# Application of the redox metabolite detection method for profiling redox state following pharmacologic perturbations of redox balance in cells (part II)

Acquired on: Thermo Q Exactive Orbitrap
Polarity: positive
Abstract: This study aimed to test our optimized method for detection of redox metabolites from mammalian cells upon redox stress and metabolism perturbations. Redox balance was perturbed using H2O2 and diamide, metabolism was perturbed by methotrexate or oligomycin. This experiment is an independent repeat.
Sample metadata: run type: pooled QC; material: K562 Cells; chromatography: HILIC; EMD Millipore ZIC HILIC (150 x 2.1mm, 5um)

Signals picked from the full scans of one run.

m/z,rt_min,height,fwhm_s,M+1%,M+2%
589.504,0.14,5.9e4,16,-,-
230.916,0.14,4.7e4,30,-,-
235.180,0.17,3.7e4,19,-,-
324.076,0.19,4.4e4,10,-,-
124.039,0.19,3.8e4,7,-,-
74.080,0.24,2.5e5,9,-,-
560.414,0.24,5.7e4,6,-,-
194.154,0.24,4.1e4,13,-,-
91.054,0.24,3.7e4,18,-,-
178.130,0.27,4.2e4,12,-,-
337.030,0.27,3.9e4,33,-,-
74.113,0.29,2.4e5,7,-,-
185.153,0.29,4.0e4,13,-,-
405.052,0.29,3.6e4,16,-,-
240.084,0.31,5.2e4,21,-,-
411.178,0.31,4.9e4,43,-,-
138.091,0.31,4.4e4,25,-,-
314.146,0.31,4.2e4,10,-,-
663.451,0.36,5.6e4,10,-,-
181.122,0.36,4.3e4,44,-,-
421.321,0.39,4.5e4,15,-,-
112.087,0.39,3.8e4,24,-,-
75.102,0.41,1.2e5,6,-,-
149.013,0.41,5.2e4,40,-,-
136.076,0.41,5.1e4,46,-,-
74.166,0.41,4.9e4,40,-,-
111.055,0.41,4.8e4,58,-,-
306.826,0.44,4.6e4,13,-,-
445.119,0.44,4.3e4,16,-,-
113.060,0.44,3.8e4,22,-,-
74.114,0.46,1.6e5,11,-,-
274.910,0.46,1.4e5,42,-,-
464.143,0.46,3.9e4,39,-,-
115.075,0.46,3.8e4,34,-,-
202.143,0.46,3.7e4,12,-,-
229.199,0.46,3.7e4,46,-,-
153.091,0.49,5.3e4,68,-,-
213.159,0.49,5.2e4,49,-,-
177.044,0.49,5.2e4,39,-,-
97.991,0.49,5.0e4,71,-,-
